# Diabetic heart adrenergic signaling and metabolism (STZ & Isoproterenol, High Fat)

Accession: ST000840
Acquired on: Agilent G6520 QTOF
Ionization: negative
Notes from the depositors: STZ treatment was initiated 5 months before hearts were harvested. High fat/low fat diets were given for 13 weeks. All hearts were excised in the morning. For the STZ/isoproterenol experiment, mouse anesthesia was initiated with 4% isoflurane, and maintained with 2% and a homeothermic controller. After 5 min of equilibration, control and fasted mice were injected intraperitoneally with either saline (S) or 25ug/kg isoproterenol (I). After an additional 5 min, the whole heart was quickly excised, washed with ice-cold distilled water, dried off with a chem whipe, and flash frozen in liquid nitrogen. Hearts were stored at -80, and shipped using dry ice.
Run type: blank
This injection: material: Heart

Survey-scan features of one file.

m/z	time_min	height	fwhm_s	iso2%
259.922	15.98	6.2e2	18	-
488.276	15.98	6.1e2	12	-
463.279	16.01	7.3e2	6	-
156.947	16.03	7.5e2	27	-
345.091	16.03	6.4e2	22	-
991.953	16.04	5.4e2	25	-
274.884	16.04	5.3e2	19	-
432.265	16.06	6.5e2	112	-
711.939	16.06	6.4e2	23	-
132.868	16.06	6.2e2	30	-
284.265	16.06	5.8e2	11	-
256.237	16.08	9.8e2	178	-
274.053	16.08	6.1e2	11	-
116.963	16.09	9.7e2	6	-
343.996	16.09	9.0e2	79	-
312.907	16.09	8.6e2	16	-
162.839	16.09	7.3e2	51	-
233.042	16.09	6.7e2	7	-
270.900	16.11	6.7e2	7	-
343.994	16.12	7.9e2	36	-
248.972	16.12	7.9e2	32	-
174.059	16.12	5.8e2	34	-
116.961	16.14	8.5e2	11	-
197.808	16.14	7.7e2	63	-
441.131	16.16	7.4e2	53	-
693.973	16.16	7.3e2	43	-
260.918	16.19	5.4e2	28	-
366.887	16.21	6.2e2	12	-
199.804	16.21	5.6e2	12	-
463.281	16.24	7.3e2	11	-
272.885	16.26	1.0e3	90	-
268.904	16.26	1.0e3	18	-
297.825	16.26	6.1e2	10	-
310.900	16.27	1.3e3	10	-
959.974	16.29	1.2e3	47	-
155.947	16.29	6.6e2	23	-
312.909	16.31	6.7e2	8	-
325.025	16.32	9.8e2	50	-
280.237	16.32	8.0e2	52	-
174.062	16.32	5.7e2	5	-
259.923	16.32	5.5e2	6	-
274.051	16.32	5.3e2	19	-
673.364	16.34	5.8e2	17	-
263.007	16.37	7.9e2	39	-
447.276	16.39	1.2e3	62	-
116.961	16.39	8.6e2	8	-
711.937	16.39	5.8e2	22	-
274.881	16.39	5.5e2	20	-
489.285	16.41	1.1e3	21	-
476.333	16.42	6.9e2	25	-
174.058	16.42	6.4e2	29	-
939.000	16.46	1.0e3	252	-
711.946	16.46	5.8e2	7	-
444.243	16.46	5.6e2	59	-
469.947	16.47	6.6e2	35	-
635.359	16.47	5.8e2	25	-
209.935	16.47	5.5e2	13	-
434.292	16.49	7.9e2	12	-
289.910	16.49	6.3e2	76	-
293.888	16.49	5.4e2	9	-
173.958	16.51	1.0e3	91	-
1010.009	16.51	6.2e2	78	-
991.960	16.52	5.4e2	14	-
274.055	16.54	6.0e2	25	-
463.275	16.56	7.7e2	49	-
473.286	16.57	7.6e2	12	-
259.920	16.57	6.0e2	14	-
155.948	16.57	6.0e2	15	-
257.927	16.59	7.0e2	10	-
297.820	16.59	6.3e2	7	-
1112.985	16.61	1.1e3	365	-
248.974	16.61	1.1e3	13	-
268.902	16.61	9.1e2	20	-
302.931	16.61	7.1e2	6	-
1122.018	16.62	7.5e2	117	-
473.278	16.64	6.7e2	5	-
170.832	16.64	5.9e2	10	-
488.284	16.64	5.3e2	8	-
132.869	16.66	5.5e2	19	-
268.900	16.69	9.6e2	23	-
475.283	16.69	6.0e2	12	-
991.952	16.72	5.8e2	64	-
603.965	16.76	1.3e3	12	-
336.899	16.76	1.3e3	86	-
257.924	16.76	8.6e2	46	-
463.269	16.76	8.2e2	9	-
617.348	16.76	5.4e2	52	-
434.297	16.77	9.0e2	146	-
515.282	16.77	6.2e2	50	-
462.270	16.77	5.9e2	12	-
459.307	16.77	5.6e2	40	-
156.947	16.79	6.6e2	13	-
294.891	16.79	5.5e2	20	-
462.278	16.79	5.5e2	12	-
138.941	16.80	8.5e2	69	-
282.252	16.80	6.7e2	20	-
260.920	16.80	5.3e2	28	-
141.015	16.82	7.5e2	11	-
435.284	16.84	7.8e2	55	-
345.091	16.84	5.8e2	32	-
476.338	16.84	5.5e2	12	-
503.278	16.85	8.9e2	69	-
473.282	16.85	6.8e2	17	-
155.948	16.87	6.5e2	9	-
116.962	16.89	1.1e3	43	-
255.825	16.89	5.7e2	18	-
272.885	16.90	9.0e2	34	-
957.221	16.90	5.5e2	10	-
134.893	16.92	1.1e3	60	-
581.369	16.92	9.4e2	196	-
247.044	16.92	8.6e2	11	-
408.281	16.92	8.1e2	57	-
263.005	16.92	8.1e2	26	-
635.357	16.92	6.1e2	39	-
257.818	16.92	5.4e2	9	-
366.885	16.94	6.3e2	5	-
325.023	16.95	8.9e2	13	-
197.808	16.95	7.7e2	35	-
463.283	16.97	7.3e2	8	-
488.284	16.97	7.1e2	11	-
290.907	16.97	6.3e2	35	-
270.902	17.00	6.5e2	17	-
274.881	17.02	7.3e2	33	-
160.841	17.02	6.5e2	15	-
789.981	17.04	5.5e2	8	-
418.237	17.05	6.3e2	18	-
120.038	17.07	6.3e2	61	-
390.254	17.09	7.9e2	88	-
188.939	17.09	6.7e2	35	-
134.891	17.10	9.5e2	8	-
289.910	17.10	8.7e2	31	-
476.334	17.10	6.7e2	36	-
488.292	17.10	6.2e2	5	-
434.301	17.12	8.5e2	13	-
463.281	17.12	6.9e2	9	-
275.106	17.15	5.4e2	39	-
259.919	17.17	7.0e2	18	-
459.309	17.17	5.5e2	9	-
173.957	17.19	1.2e3	24	-
1010.004	17.19	5.8e2	9	-
469.943	17.19	5.4e2	17	-
416.270	17.20	7.7e2	96	-
162.839	17.20	7.5e2	124	-
156.945	17.20	7.3e2	46	-
462.280	17.20	6.3e2	20	-
603.961	17.22	1.3e3	331	-
449.291	17.22	1.3e3	225	-
959.973	17.22	1.1e3	213	-
259.922	17.22	6.7e2	15	-
201.024	17.22	6.3e2	6	-
473.285	17.24	8.6e2	15	-
967.004	17.24	5.5e2	44	-
332.862	17.25	6.4e2	23	-
981.309	17.25	6.1e2	9	-
330.866	17.29	5.7e2	31	-
263.008	17.30	7.6e2	17	-
501.267	17.30	6.5e2	86	-
173.959	17.32	1.1e3	6	-
299.822	17.32	5.3e2	18	-
174.060	17.34	5.5e2	11	-
160.841	17.35	7.1e2	12	-
188.938	17.35	7.0e2	4	-
473.289	17.37	8.7e2	13	-
1010.010	17.37	6.1e2	43	-
477.266	17.39	5.8e2	9	-
434.297	17.40	9.6e2	41	-
176.045	17.40	6.5e2	53	-
160.844	17.40	6.4e2	30	-
475.291	17.40	5.8e2	26	-
132.869	17.42	6.2e2	36	-
270.902	17.42	5.9e2	10	-
174.957	17.43	1.2e3	66	-
325.025	17.45	1.1e3	93	-
257.926	17.45	9.6e2	31	-
469.944	17.45	5.4e2	17	-
982.278	17.47	5.7e2	10	-
473.278	17.48	7.0e2	9	-
504.294	17.48	5.5e2	6	-
248.976	17.50	8.3e2	12	-
197.808	17.50	7.6e2	21	-
116.963	17.50	6.8e2	7	-
134.864	17.50	6.5e2	16	-
462.277	17.52	7.0e2	20	-
290.908	17.52	5.6e2	9	-
280.236	17.53	7.9e2	36	-
447.275	17.55	1.2e3	63	-
134.893	17.55	8.1e2	16	-
488.288	17.55	6.7e2	18	-
635.357	17.57	6.1e2	39	-
274.054	17.57	5.7e2	22	-
448.269	17.57	5.7e2	13	-
432.270	17.57	5.3e2	19	-
268.902	17.58	1.2e3	46	-
159.014	17.58	6.1e2	18	-
176.044	17.58	5.8e2	17	-
330.863	17.60	5.4e2	8	-
155.947	17.62	9.1e2	60	-
116.959	17.62	8.9e2	25	-
299.821	17.62	5.8e2	21	-
176.046	17.63	6.5e2	22	-
408.282	17.65	9.9e2	71	-
263.004	17.65	8.6e2	20	-
289.910	17.65	8.2e2	37	-
489.280	17.70	1.2e3	166	-
312.906	17.72	1.1e3	97	-
294.890	17.73	6.7e2	17	-
132.867	17.73	6.5e2	21	-
197.957	17.73	5.7e2	45	-
343.997	17.75	9.1e2	40	-
272.884	17.75	8.3e2	43	-
488.282	17.75	6.6e2	7	-
396.862	17.75	6.2e2	61	-
473.276	17.77	7.7e2	9	-
314.904	17.77	5.4e2	44	-
116.961	17.78	8.6e2	8	-
248.973	17.78	7.1e2	20	-
282.253	17.80	8.0e2	47	-
366.887	17.82	9.9e2	63	-
257.820	17.82	5.3e2	28	-
201.028	17.83	5.3e2	8	-
247.043	17.85	9.1e2	62	-
293.891	17.85	8.7e2	44	-
138.939	17.85	7.6e2	6	-
289.907	17.85	7.4e2	14	-
390.255	17.87	7.7e2	33	-
257.927	17.87	7.4e2	11	-
450.313	17.87	7.2e2	5	-
476.336	17.87	7.1e2	7	-
297.823	17.88	6.9e2	93	-
332.858	17.88	6.9e2	38	-
259.921	17.88	5.4e2	28	-
459.307	17.90	6.4e2	57	-
1010.013	17.90	5.8e2	30	-
263.005	17.93	9.4e2	28	-
274.881	17.93	8.9e2	43	-
416.269	17.93	6.8e2	44	-
515.280	17.93	5.4e2	17	-
176.047	17.95	7.0e2	63	-
423.275	17.95	5.6e2	29	-
299.820	17.95	5.5e2	40	-
294.892	17.97	7.1e2	13	-
259.923	17.97	6.7e2	16	-
219.846	17.97	5.9e2	30	-
503.277	17.98	1.0e3	67	-
235.923	17.98	5.5e2	22	-
476.328	18.00	6.0e2	8	-
463.274	18.02	1.1e3	36	-
325.023	18.02	9.2e2	14	-
1159.989	18.02	5.6e2	61	-
475.297	18.02	5.4e2	10	-
434.294	18.05	8.9e2	12	-
209.934	18.05	6.9e2	33	-
270.900	18.05	6.3e2	17	-
501.267	18.05	6.2e2	50	-
247.043	18.08	7.5e2	9	-
335.902	18.08	5.8e2	47	-
396.862	18.10	7.0e2	19	-
515.288	18.10	6.0e2	12	-
343.996	18.11	9.8e2	23	-
209.935	18.11	8.1e2	14	-
188.939	18.11	5.9e2	28	-
194.907	18.13	1.3e3	7	-
274.882	18.13	8.7e2	5	-
248.973	18.13	5.8e2	19	-
450.309	18.13	5.4e2	7	-
312.904	18.15	1.1e3	18	-
293.892	18.15	8.8e2	13	-
272.885	18.16	9.2e2	68	-
138.941	18.16	8.8e2	35	-
257.926	18.16	8.6e2	12	-
488.283	18.16	7.0e2	13	-
789.993	18.16	5.6e2	29	-
174.060	18.18	6.6e2	42	-
337.900	18.18	5.7e2	29	-
370.872	18.20	6.4e2	11	-
173.958	18.21	1.3e3	105	-
423.278	18.21	5.4e2	4	-
201.026	18.21	5.3e2	24	-
293.889	18.23	9.8e2	10	-
290.907	18.23	7.0e2	47	-
476.336	18.25	5.8e2	12	-
346.882	18.25	5.5e2	12	-
219.846	18.26	6.1e2	21	-
365.224	18.26	5.9e2	31	-
116.961	18.28	9.2e2	53	-
330.860	18.28	6.8e2	13	-
174.955	18.30	1.1e3	21	-
256.236	18.30	8.9e2	39	-
282.252	18.30	7.4e2	37	-
120.039	18.30	5.7e2	55	-
488.289	18.31	6.4e2	13	-
318.885	18.31	5.4e2	6	-
501.262	18.33	6.6e2	41	-
293.891	18.35	1.1e3	34	-
476.329	18.35	6.2e2	33	-
339.038	18.35	5.4e2	10	-
306.076	18.36	8.2e2	17	-
134.894	18.38	7.6e2	11	-
447.276	18.40	1.1e3	51	-
390.254	18.40	8.5e2	50	-
311.902	18.40	6.7e2	9	-
313.905	18.40	5.5e2	17	-
257.817	18.40	5.4e2	25	-
345.090	18.40	5.3e2	10	-
297.824	18.41	5.9e2	16	-
366.888	18.43	1.2e3	68	-
463.268	18.43	8.6e2	15	-
473.282	18.43	8.1e2	67	-
235.924	18.43	6.2e2	13	-
469.944	18.43	5.6e2	40	-
338.895	18.43	5.4e2	28	-
138.940	18.45	6.6e2	41	-
332.863	18.45	6.5e2	22	-
257.926	18.46	8.8e2	15	-
233.055	18.46	7.6e2	7	-
268.901	18.48	1.1e3	13	-
171.106	18.48	5.7e2	9	-
370.868	18.48	5.5e2	7	-
306.079	18.50	8.0e2	10	-
693.972	18.50	7.7e2	136	-
156.946	18.51	9.6e2	61	-
462.276	18.51	7.3e2	67	-
515.289	18.51	5.7e2	34	-
450.307	18.51	5.4e2	18	-
233.102	18.53	5.7e2	10	-
581.960	18.56	6.5e2	49	-
318.885	18.56	5.4e2	7	-
291.088	18.58	1.2e3	7	-
280.236	18.58	6.9e2	60	-
120.038	18.60	7.0e2	33	-
463.271	18.61	1.1e3	21	-
432.265	18.61	5.4e2	32	-
263.113	18.63	1.0e3	13	-
275.220	18.63	8.5e2	48	-
294.887	18.63	5.7e2	11	-
263.004	18.65	8.0e2	17	-
216.916	18.65	5.4e2	8	-
306.074	18.66	7.4e2	6	-
1010.012	18.66	6.4e2	57	-
488.279	18.66	5.4e2	12	-
418.243	18.66	5.3e2	15	-
134.895	18.68	6.7e2	32	-
327.019	18.68	5.4e2	9	-
197.959	18.68	5.4e2	4	-
259.921	18.70	8.9e2	58	-
248.974	18.70	6.0e2	24	-
958.244	18.70	5.5e2	14	-
352.858	18.71	6.6e2	33	-
171.103	18.71	6.2e2	8	-
489.284	18.73	1.1e3	10	-
711.940	18.73	7.7e2	104	-
201.077	18.74	6.8e2	12	-
635.355	18.74	6.0e2	61	-
247.042	18.76	6.8e2	6	-
364.239	18.76	5.6e2	51	-
134.892	18.78	6.3e2	11	-
416.267	18.78	6.1e2	28	-
260.920	18.79	7.0e2	25	-
174.058	18.79	5.8e2	13	-
205.071	18.81	1.1e3	17	-
219.089	18.81	6.6e2	12	-
176.044	18.81	6.3e2	20	-
330.916	18.81	6.0e2	23	-
365.891	18.81	5.7e2	19	-
332.859	18.83	7.5e2	33	-
423.275	18.83	6.1e2	27	-
475.301	18.83	5.6e2	7	-
1159.999	18.83	5.5e2	20	-
309.103	18.84	1.1e3	34	-
248.970	18.84	5.8e2	24	-
233.100	18.84	5.7e2	4	-
315.040	18.86	1.3e3	11	-
263.007	18.88	1.0e3	52	-
247.048	18.88	8.8e2	5	-
396.866	18.88	8.4e2	61	-
203.089	18.88	8.1e2	12	-
311.904	18.88	6.7e2	9	-
491.264	18.89	5.7e2	12	-
174.955	18.93	1.3e3	37	-
128.036	18.93	1.3e3	35	-
294.891	18.93	9.9e2	41	-
155.947	18.93	8.6e2	80	-
290.906	18.94	7.5e2	12	-
209.933	18.94	6.5e2	5	-
278.155	18.94	6.1e2	14	-
325.022	18.96	7.5e2	15	-
370.869	18.96	5.5e2	23	-
197.956	18.98	6.1e2	22	-
217.101	18.98	5.7e2	9	-
293.893	18.99	8.8e2	16	-
174.055	18.99	6.9e2	5	-
161.046	18.99	5.6e2	13	-
449.293	19.01	1.1e3	17	-
314.901	19.01	5.6e2	9	-
289.910	19.03	8.9e2	64	-
256.236	19.03	8.3e2	8	-
209.935	19.03	6.8e2	9	-
162.839	19.03	6.3e2	24	-
312.906	19.04	1.3e3	57	-
274.881	19.04	1.1e3	54	-
